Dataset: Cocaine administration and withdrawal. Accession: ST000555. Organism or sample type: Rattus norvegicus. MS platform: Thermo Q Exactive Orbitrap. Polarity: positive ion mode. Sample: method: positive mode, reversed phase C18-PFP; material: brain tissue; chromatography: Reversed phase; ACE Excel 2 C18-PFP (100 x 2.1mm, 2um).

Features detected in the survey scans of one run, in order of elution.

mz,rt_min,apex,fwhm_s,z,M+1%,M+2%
304.5,5.65,9.6e4,4,-,-,-
709.1,5.65,8.7e4,4,1,70,-
321.6,5.65,7.4e4,3,-,-,-
683.3,5.65,7.2e4,2,1,52,-
656.5,5.65,7.1e4,2,-,-,-
655.5,5.65,5.8e4,2,-,-,-
664.0,5.65,4.8e4,5,-,-,-
909.3,5.65,4.1e4,16,-,-,-
689.9,5.65,3.9e4,6,-,-,-
717.5,5.65,3.6e4,5,-,-,-
765.8,5.65,3.5e4,8,1,73,-
865.2,5.65,3.4e4,6,-,-,-
901.4,5.65,3.3e4,4,1,76,-
900.4,5.65,3.2e4,2,-,-,-
647.5,5.65,3.1e4,17,-,-,-
661.4,5.65,3.0e4,7,-,-,-
959.8,5.65,3.0e4,5,-,-,-
643.6,5.65,2.8e4,5,-,-,-
361.2,5.65,1.0e5,2,-,-,-
287.3,5.65,4.5e4,3,-,-,-
750.4,5.65,4.3e4,4,-,-,-
904.7,5.65,3.7e4,9,-,-,-
390.2,5.65,3.3e4,8,-,-,-
817.0,5.65,3.2e4,4,-,-,-
853.7,5.65,3.1e4,9,-,-,-
716.4,5.65,3.0e4,10,-,-,-
363.3,5.66,6.2e4,6,-,-,-
429.5,5.66,6.0e4,3,-,-,-
640.1,5.66,5.1e4,16,-,-,-
663.5,5.66,3.7e4,6,-,-,-
890.9,5.66,3.5e4,5,-,-,-
758.4,5.66,3.5e4,4,-,-,-
501.0,5.66,2.9e4,3,-,-,-
575.7,5.66,3.9e4,4,-,-,-
576.8,5.66,3.9e4,4,-,-,-
974.6,5.67,6.7e4,3,-,-,-
617.4,5.67,6.3e4,4,-,-,-
424.2,5.67,5.7e4,2,-,-,-
728.9,5.67,4.8e4,2,1,72,-
592.4,5.67,4.5e4,6,-,-,-
626.3,5.67,4.2e4,7,-,-,-
659.5,5.67,3.7e4,4,-,-,-
783.5,5.67,3.7e4,5,-,-,-
785.5,5.67,3.5e4,5,-,-,-
761.4,5.67,3.5e4,8,-,-,-
961.1,5.67,3.2e4,3,-,-,-
339.3,5.68,1.2e5,3,1,23,-
297.5,5.68,6.2e4,4,-,-,-
974.1,5.68,5.9e4,4,-,-,-
691.2,5.68,5.3e4,15,-,-,-
707.8,5.68,5.3e4,6,-,-,-
457.6,5.68,3.0e4,6,-,-,-
755.0,5.68,2.9e4,2,-,-,-
281.2,5.68,1.2e5,3,-,-,-
303.3,5.68,1.1e5,4,-,-,-
298.2,5.68,9.5e4,4,-,-,-
719.2,5.68,3.8e4,4,-,-,-
476.7,5.68,3.4e4,4,-,-,-
705.8,5.68,3.3e4,5,-,-,-
713.5,5.68,3.2e4,9,-,-,-
749.0,5.68,3.1e4,4,-,-,-
616.4,5.69,1.2e5,4,-,-,-
692.4,5.69,5.1e4,3,-,-,-
723.0,5.69,4.5e4,3,-,-,-
546.5,5.69,4.5e4,2,-,-,-
313.2,5.69,3.8e4,9,-,-,-
689.4,5.69,3.8e4,5,-,-,-
743.0,5.69,3.3e4,6,-,-,-
683.9,5.69,3.0e4,4,-,-,-
946.7,5.69,2.9e4,4,-,-,-
367.3,5.70,6.2e4,5,-,-,-
874.2,5.70,5.9e4,4,-,-,-
362.2,5.70,4.3e4,5,-,-,-
366.3,5.70,3.7e4,7,-,-,-
973.5,5.70,3.7e4,3,-,-,-
886.8,5.70,3.3e4,6,-,-,-
223.2,5.70,3.3e4,16,-,-,-
453.3,5.70,3.2e4,9,-,-,-
719.7,5.70,3.1e4,6,-,-,-
824.4,5.70,2.9e4,4,1,81,-
561.5,5.71,6.5e4,3,1,47,-
618.6,5.71,5.4e4,6,-,-,-
389.2,5.71,4.5e4,5,-,-,-
387.2,5.71,4.2e4,6,-,-,-
663.5,5.71,3.3e4,12,-,-,-
703.5,5.71,2.9e4,5,-,-,-
619.5,5.71,4.5e4,5,-,-,-
589.5,5.71,2.8e4,5,-,-,-
722.2,5.72,4.8e4,3,-,-,-
720.7,5.72,4.2e4,5,-,-,-
797.7,5.72,4.2e4,6,1,75,-
864.5,5.72,4.2e4,4,-,-,-
160.4,5.73,5.0e4,3,-,-,-
698.1,5.73,3.1e4,2,-,-,-
635.4,5.73,2.9e4,11,-,-,-
737.8,5.73,1.2e5,2,-,-,-
200.9,5.73,7.5e4,7,-,-,-
721.4,5.73,5.5e4,2,-,-,-
808.8,5.73,3.7e4,3,-,-,-
400.2,5.73,3.1e4,3,-,-,-
370.2,5.74,8.7e4,2,-,-,-
307.3,5.74,7.5e4,3,-,-,-
165.0,5.74,5.8e4,6,-,-,-
308.3,5.74,4.7e4,5,-,-,-
449.6,5.74,3.9e4,6,-,-,-
652.3,5.74,3.6e4,6,-,-,-
643.3,5.74,3.1e4,14,-,-,-
402.2,5.74,3.0e4,11,-,-,-
502.3,5.74,3.0e4,4,-,-,-
171.2,5.74,2.9e4,20,-,-,-
316.2,5.74,2.9e4,7,-,-,-
363.2,5.75,1.1e5,3,1,39,-
633.4,5.75,7.2e4,3,-,-,-
656.7,5.75,5.3e4,2,-,-,-
668.3,5.75,5.1e4,2,-,-,-
365.3,5.75,4.8e4,8,-,-,-
299.6,5.75,3.7e4,2,-,-,-
314.5,5.75,3.3e4,5,-,-,-
300.2,5.75,1.3e5,3,-,-,-
315.2,5.75,6.2e4,3,-,-,-
334.2,5.75,5.1e4,3,-,-,-
639.6,5.75,4.2e4,4,-,-,-
509.4,5.75,3.5e4,10,-,-,-
651.4,5.75,3.0e4,5,-,-,-
762.2,5.75,2.8e4,3,-,-,-
505.3,5.77,3.7e4,15,-,-,-
479.4,5.77,3.6e4,7,-,-,-
257.0,5.77,3.1e4,7,-,-,-
665.3,5.77,3.0e4,5,-,-,-
462.4,5.78,8.8e4,3,1,43,-
186.2,5.78,5.5e4,8,-,-,-
332.2,5.78,5.4e4,3,-,-,-
288.5,5.78,3.8e4,6,-,-,-
192.3,5.78,2.9e4,6,-,-,-
408.5,5.79,5.3e4,5,-,-,-
762.0,5.79,4.7e4,2,-,-,-
673.7,5.79,3.4e4,10,-,-,-
808.5,5.79,3.3e4,6,-,-,-
478.4,5.79,3.1e4,11,-,-,-
589.4,5.79,2.9e4,7,-,-,-
602.4,5.80,8.2e4,9,-,-,-
374.2,5.80,7.2e4,4,-,-,-
598.9,5.80,6.8e4,2,-,-,-
556.4,5.80,5.7e4,4,-,-,-
598.3,5.80,5.6e4,4,-,-,-
645.5,5.80,4.4e4,7,-,-,-
634.4,5.80,4.1e4,4,-,-,-
582.3,5.80,3.7e4,3,-,-,-
877.5,5.80,3.1e4,8,-,-,-
685.5,5.80,3.0e4,4,-,-,-
690.0,5.81,1.1e5,3,-,-,-
600.6,5.81,7.5e4,4,-,-,-
613.7,5.81,5.7e4,9,-,-,-
557.2,5.81,5.5e4,3,-,-,-
410.5,5.81,4.1e4,3,-,-,-
485.4,5.81,3.9e4,4,-,-,-
551.4,5.81,3.6e4,6,-,-,-
461.4,5.81,3.5e4,6,-,-,-
380.2,5.81,2.9e4,3,-,-,-
881.8,5.81,9.2e4,6,1,55,-
640.0,5.81,8.3e4,7,-,-,-
816.7,5.81,5.8e4,3,-,-,-
632.6,5.81,5.2e4,4,-,-,-
306.4,5.81,5.1e4,4,-,-,-
631.6,5.81,5.1e4,4,-,-,-
409.4,5.81,4.1e4,7,-,-,-
809.8,5.81,3.9e4,3,-,-,-
466.6,5.81,3.3e4,4,-,-,-
664.3,5.81,3.3e4,8,-,-,-
675.6,5.81,3.2e4,6,-,-,-
637.8,5.81,2.9e4,3,-,-,-
822.0,5.81,2.9e4,5,1,82,-
700.4,5.81,2.8e4,4,-,-,-
284.4,5.82,8.3e4,3,1,24,-
815.8,5.82,6.4e4,4,-,-,-
414.3,5.82,5.2e4,5,-,-,-
593.3,5.82,5.1e4,4,-,-,-
907.1,5.82,4.3e4,4,-,-,-
592.4,5.82,4.3e4,4,-,-,-
333.4,5.82,3.9e4,3,-,-,-
791.5,5.82,3.7e4,5,1,74,-
688.5,5.82,3.5e4,8,-,-,-
639.0,5.82,3.1e4,5,-,-,-
583.5,5.82,2.8e4,7,-,-,-
889.1,5.82,2.8e4,7,-,-,-
874.5,5.83,5.5e4,13,-,-,-
907.9,5.83,5.5e4,4,-,-,-
628.2,5.83,4.7e4,5,-,-,-
696.6,5.83,4.1e4,7,-,-,-
793.3,5.83,3.3e4,3,1,60,-
712.5,5.83,3.2e4,6,-,-,-
765.5,5.83,3.1e4,7,-,-,-
610.3,5.83,1.0e5,4,-,-,-
689.6,5.83,6.8e4,4,-,-,-
641.1,5.83,5.3e4,10,-,-,-
682.1,5.83,4.6e4,4,-,-,-
884.7,5.83,4.5e4,3,-,-,-
578.2,5.83,4.3e4,5,-,-,-
729.6,5.83,3.7e4,5,-,-,-
577.3,5.83,3.5e4,6,-,-,-
